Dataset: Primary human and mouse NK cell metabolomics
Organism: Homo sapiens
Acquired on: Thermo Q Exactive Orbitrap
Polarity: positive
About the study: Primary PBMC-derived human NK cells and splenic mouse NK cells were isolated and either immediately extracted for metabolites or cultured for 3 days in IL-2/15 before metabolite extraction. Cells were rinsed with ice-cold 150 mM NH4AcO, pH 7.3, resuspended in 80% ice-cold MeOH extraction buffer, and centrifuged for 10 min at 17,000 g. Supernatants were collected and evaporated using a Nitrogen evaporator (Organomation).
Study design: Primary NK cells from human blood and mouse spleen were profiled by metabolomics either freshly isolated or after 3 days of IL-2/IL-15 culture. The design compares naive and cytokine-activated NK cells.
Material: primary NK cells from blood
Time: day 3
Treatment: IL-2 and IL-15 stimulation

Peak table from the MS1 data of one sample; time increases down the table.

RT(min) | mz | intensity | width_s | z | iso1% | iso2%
8.75 | 139.018 | 2.0e4 | 87 | - | - | -
8.75 | 169.058 | 1.8e4 | 20 | - | - | -
8.75 | 261.120 | 1.8e4 | 13 | - | - | -
8.75 | 112.108 | 1.6e4 | 43 | - | - | -
8.75 | 353.265 | 1.3e4 | 93 | - | - | -
8.75 | 112.076 | 1.2e4 | 20 | - | - | -
8.75 | 80.050 | 9.1e3 | 17 | - | - | -
8.75 | 216.066 | 9.1e3 | 17 | - | - | -
8.81 | 202.068 | 1.0e5 | 30 | - | - | -
8.81 | 569.054 | 5.4e4 | 10 | - | - | -
8.81 | 74.097 | 3.4e4 | 17 | - | - | -
8.81 | 360.323 | 2.0e4 | 24 | - | - | -
8.81 | 591.037 | 1.7e4 | 14 | - | - | -
8.81 | 178.059 | 1.6e4 | 17 | - | - | -
8.81 | 381.296 | 1.4e4 | 44 | - | - | -
8.81 | 143.081 | 1.3e4 | 242 | - | - | -
8.81 | 115.075 | 1.2e4 | 27 | - | - | -
8.81 | 209.068 | 9.7e3 | 24 | - | - | -
8.81 | 117.102 | 8.7e3 | 20 | - | - | -
8.86 | 137.046 | 5.6e4 | 17 | - | - | -
8.86 | 353.113 | 5.0e4 | 17 | - | - | -
8.86 | 218.125 | 3.7e4 | 17 | - | - | -
8.86 | 526.173 | 2.7e4 | 34 | - | - | -
8.86 | 131.118 | 2.6e4 | 20 | - | - | -
8.86 | 144.993 | 2.0e4 | 27 | - | - | -
8.92 | 120.966 | 1.1e5 | 21 | - | - | -
8.92 | 247.140 | 8.7e4 | 14 | - | - | -
8.92 | 327.008 | 8.3e4 | 21 | - | - | -
8.92 | 205.022 | 4.2e4 | 17 | - | - | -
8.92 | 348.990 | 4.0e4 | 17 | - | - | -
8.92 | 349.053 | 3.1e4 | 17 | - | - | -
8.92 | 375.095 | 2.8e4 | 14 | - | - | -
8.92 | 364.993 | 2.5e4 | 14 | - | - | -
8.92 | 326.996 | 2.5e4 | 17 | - | - | -
8.92 | 468.029 | 2.3e4 | 14 | - | - | -
8.92 | 241.985 | 2.1e4 | 17 | - | - | -
8.92 | 220.003 | 1.7e4 | 17 | - | - | -
8.92 | 179.982 | 1.7e4 | 14 | - | - | -
8.92 | 220.999 | 1.4e4 | 14 | - | - | -
8.92 | 330.072 | 1.4e4 | 44 | - | - | -
8.92 | 125.096 | 1.0e4 | 24 | - | - | -
8.92 | 312.325 | 8.7e3 | 20 | - | - | -
8.92 | 370.972 | 8.0e3 | 14 | - | - | -
8.98 | 445.164 | 7.7e4 | 21 | - | - | -
8.98 | 207.972 | 6.1e4 | 24 | - | - | -
8.98 | 124.938 | 3.3e4 | 44 | - | - | -
8.98 | 203.988 | 2.9e4 | 17 | - | - | -
8.98 | 225.970 | 1.9e4 | 17 | - | - | -
8.98 | 167.979 | 1.3e4 | 17 | - | - | -
8.98 | 397.077 | 1.2e4 | 14 | - | - | -
8.98 | 115.964 | 1.1e4 | 30 | - | - | -
9.04 | 527.157 | 2.4e4 | 24 | - | - | -
9.04 | 712.076 | 2.1e4 | 31 | - | - | -
9.04 | 247.964 | 1.7e4 | 17 | - | - | -
9.04 | 295.149 | 1.6e4 | 21 | - | - | -
9.04 | 363.136 | 1.5e4 | 14 | - | - | -
9.04 | 212.033 | 9.2e3 | 34 | - | - | -
9.09 | 104.100 | 7.0e4 | 14 | - | - | -
9.09 | 112.051 | 3.4e4 | 27 | - | - | -
9.09 | 104.122 | 2.4e4 | 17 | - | - | -
9.09 | 712.150 | 2.3e4 | 20 | - | - | -
9.09 | 304.078 | 2.2e4 | 20 | - | - | -
9.09 | 713.075 | 2.2e4 | 27 | - | - | -
9.09 | 304.161 | 1.8e4 | 21 | - | - | -
9.09 | 713.291 | 1.5e4 | 51 | - | - | -
9.15 | 148.096 | 4.1e4 | 14 | - | - | -
9.15 | 305.948 | 2.1e4 | 24 | - | - | -
9.15 | 324.128 | 1.9e4 | 38 | - | - | -
9.15 | 713.006 | 1.9e4 | 27 | - | - | -
9.15 | 283.018 | 1.6e4 | 21 | - | - | -
9.15 | 766.698 | 1.3e4 | 31 | - | - | -
9.15 | 664.604 | 1.1e4 | 27 | - | - | -
9.21 | 341.155 | 8.1e4 | 38 | 1 | 14 | -
9.21 | 324.058 | 7.6e4 | 17 | - | - | -
9.21 | 346.040 | 4.3e4 | 17 | - | - | -
9.21 | 713.147 | 3.7e4 | 24 | - | - | -
9.21 | 768.159 | 2.8e4 | 14 | - | - | -
9.21 | 768.006 | 2.6e4 | 20 | - | - | -
9.21 | 766.620 | 2.2e4 | 24 | - | - | -
9.21 | 712.006 | 2.0e4 | 31 | - | - | -
9.21 | 713.220 | 1.6e4 | 45 | - | - | -
9.21 | 259.956 | 1.5e4 | 27 | - | - | -
9.21 | 300.891 | 1.5e4 | 27 | - | - | -
9.21 | 376.258 | 9.0e3 | 89 | - | - | -
9.26 | 262.906 | 4.7e4 | 34 | - | - | -
9.26 | 713.363 | 2.1e4 | 21 | - | - | -
9.26 | 176.961 | 2.0e4 | 31 | - | - | -
9.26 | 712.292 | 1.9e4 | 21 | - | - | -
9.26 | 354.035 | 1.8e4 | 34 | - | - | -
9.26 | 382.865 | 1.7e4 | 24 | - | - | -
9.26 | 179.990 | 1.6e4 | 76 | - | - | -
9.26 | 380.857 | 1.4e4 | 27 | - | - | -
9.26 | 831.922 | 1.3e4 | 38 | - | - | -
9.26 | 283.966 | 1.1e4 | 20 | - | - | -
9.26 | 458.847 | 8.8e3 | 17 | - | - | -
9.32 | 476.198 | 1.3e4 | 21 | - | - | -
9.32 | 266.109 | 1.1e4 | 17 | - | - | -
9.32 | 665.672 | 8.2e3 | 17 | - | - | -
9.38 | 203.006 | 2.8e4 | 38 | - | - | -
9.38 | 220.925 | 2.1e4 | 38 | - | - | -
9.38 | 124.041 | 1.6e4 | 156 | - | - | -
9.38 | 284.888 | 1.5e4 | 27 | - | - | -
9.38 | 198.943 | 1.1e4 | 24 | - | - | -
9.38 | 177.957 | 1.1e4 | 69 | - | - | -
9.38 | 121.101 | 8.8e3 | 79 | - | - | -
9.38 | 180.904 | 7.2e3 | 17 | - | - | -
9.38 | 281.938 | 6.7e3 | 17 | - | - | -
9.43 | 175.144 | 3.6e4 | 13 | - | - | -
9.43 | 139.098 | 2.0e4 | 20 | - | - | -
9.43 | 201.972 | 1.7e4 | 41 | - | - | -
9.43 | 140.082 | 9.8e3 | 17 | - | - | -
9.43 | 141.113 | 9.4e3 | 91 | - | - | -
9.43 | 218.984 | 8.9e3 | 55 | - | - | -
9.43 | 117.102 | 8.5e3 | 65 | - | - | -
9.49 | 164.930 | 8.6e4 | 38 | - | - | -
9.49 | 115.964 | 1.2e4 | 166 | - | - | -
9.49 | 123.068 | 1.0e4 | 14 | - | - | -
9.49 | 171.076 | 9.1e3 | 81 | - | - | -
9.49 | 213.123 | 8.4e3 | 21 | - | - | -
9.49 | 189.134 | 8.2e3 | 17 | - | - | -
9.49 | 128.107 | 7.7e3 | 17 | - | - | -
9.55 | 243.026 | 6.0e4 | 14 | - | - | -
9.55 | 589.043 | 5.5e4 | 14 | - | - | -
9.55 | 584.087 | 3.9e4 | 14 | - | - | -
9.55 | 233.124 | 3.4e4 | 14 | - | - | -
9.55 | 186.912 | 2.1e4 | 65 | - | - | -
9.55 | 212.077 | 1.8e4 | 41 | - | - | -
9.55 | 198.185 | 1.4e4 | 105 | - | - | -
9.55 | 618.573 | 1.3e4 | 34 | - | - | -
9.55 | 222.920 | 1.3e4 | 48 | - | - | -
9.55 | 112.109 | 1.3e4 | 35 | - | - | -
9.55 | 124.087 | 1.2e4 | 163 | - | - | -
9.55 | 198.906 | 9.8e3 | 52 | - | - | -
9.55 | 186.944 | 9.3e3 | 17 | - | - | -
9.55 | 360.322 | 8.0e3 | 14 | - | - | -
9.55 | 122.060 | 7.8e3 | 160 | - | - | -
9.60 | 201.984 | 5.0e4 | 14 | - | - | -
9.60 | 706.510 | 3.0e4 | 21 | - | - | -
9.60 | 422.035 | 2.6e4 | 20 | - | - | -
9.60 | 142.123 | 1.1e4 | 153 | - | - | -
9.60 | 170.081 | 6.7e3 | 79 | - | - | -
9.60 | 127.050 | 6.0e3 | 41 | - | - | -
9.60 | 149.132 | 5.6e3 | 21 | - | - | -
9.66 | 618.072 | 1.1e5 | 21 | - | - | -
9.66 | 618.197 | 8.7e4 | 21 | - | - | -
9.66 | 706.224 | 8.0e4 | 24 | - | - | -
9.66 | 617.822 | 7.7e4 | 27 | 2 | 95 | -
9.66 | 152.057 | 6.7e4 | 17 | - | - | -
9.66 | 705.938 | 6.3e4 | 21 | - | - | -
9.66 | 706.081 | 6.3e4 | 27 | - | - | -
9.66 | 706.367 | 6.1e4 | 24 | - | - | -
9.66 | 177.050 | 5.4e4 | 14 | - | - | -
9.66 | 100.112 | 4.9e4 | 21 | - | - | -
9.66 | 386.046 | 3.6e4 | 14 | - | - | -
9.66 | 134.118 | 2.9e4 | 17 | - | - | -
9.66 | 335.217 | 2.7e4 | 21 | - | - | -
9.66 | 426.990 | 2.6e4 | 20 | - | - | -
9.66 | 705.795 | 2.4e4 | 24 | - | - | -
9.66 | 88.040 | 2.3e4 | 14 | - | - | -
9.66 | 988.313 | 2.0e4 | 20 | - | - | -
9.66 | 212.111 | 1.7e4 | 45 | - | - | -
9.66 | 987.913 | 1.4e4 | 17 | - | - | -
9.66 | 988.111 | 1.4e4 | 20 | - | - | -
9.66 | 227.183 | 1.4e4 | 145 | - | - | -
9.66 | 988.513 | 1.2e4 | 17 | - | - | -
9.66 | 120.081 | 1.1e4 | 166 | - | - | -
9.66 | 127.075 | 9.3e3 | 166 | - | - | -
9.66 | 153.102 | 6.7e3 | 38 | - | - | -
9.66 | 188.092 | 6.5e3 | 38 | - | - | -
9.66 | 200.201 | 6.5e3 | 38 | - | - | -
9.66 | 167.081 | 6.3e3 | 31 | - | - | -
9.66 | 135.080 | 5.4e3 | 58 | - | - | -
9.72 | 214.098 | 1.1e5 | 95 | - | - | -
9.72 | 308.090 | 1.0e5 | 24 | 1 | 13 | -
9.72 | 617.696 | 3.7e4 | 24 | - | - | -
9.72 | 273.155 | 3.7e4 | 20 | - | - | -
9.72 | 545.948 | 3.6e4 | 13 | - | - | -
9.72 | 706.653 | 2.8e4 | 14 | - | - | -
9.72 | 573.933 | 2.5e4 | 21 | - | - | -
9.72 | 823.593 | 2.5e4 | 24 | - | - | -
9.72 | 348.069 | 2.3e4 | 20 | - | - | -
9.72 | 823.426 | 2.0e4 | 20 | 3 | 147 | -
9.72 | 567.930 | 1.4e4 | 17 | - | - | -
9.72 | 125.071 | 1.4e4 | 367 | - | - | -
9.72 | 112.116 | 1.2e4 | 65 | - | - | -
9.72 | 423.182 | 1.2e4 | 48 | - | - | -
9.72 | 725.924 | 1.2e4 | 17 | - | - | -
9.72 | 111.044 | 1.1e4 | 101 | - | - | -
9.72 | 117.066 | 1.1e4 | 167 | - | - | -
9.72 | 747.905 | 1.0e4 | 21 | - | - | -
9.72 | 80.050 | 8.5e3 | 170 | - | - | -
9.72 | 181.122 | 8.1e3 | 133 | - | - | -
9.78 | 551.951 | 1.1e5 | 21 | 1 | 25 | 19
9.78 | 370.073 | 7.0e4 | 14 | - | - | -
9.78 | 570.998 | 6.7e4 | 13 | 1 | 23 | -
9.78 | 627.948 | 6.0e4 | 21 | 1 | 26 | -
9.78 | 298.052 | 6.0e4 | 13 | - | - | -
9.78 | 212.108 | 4.4e4 | 21 | - | - | -
9.78 | 290.145 | 4.1e4 | 10 | - | - | -
9.78 | 708.223 | 3.9e4 | 21 | - | - | -
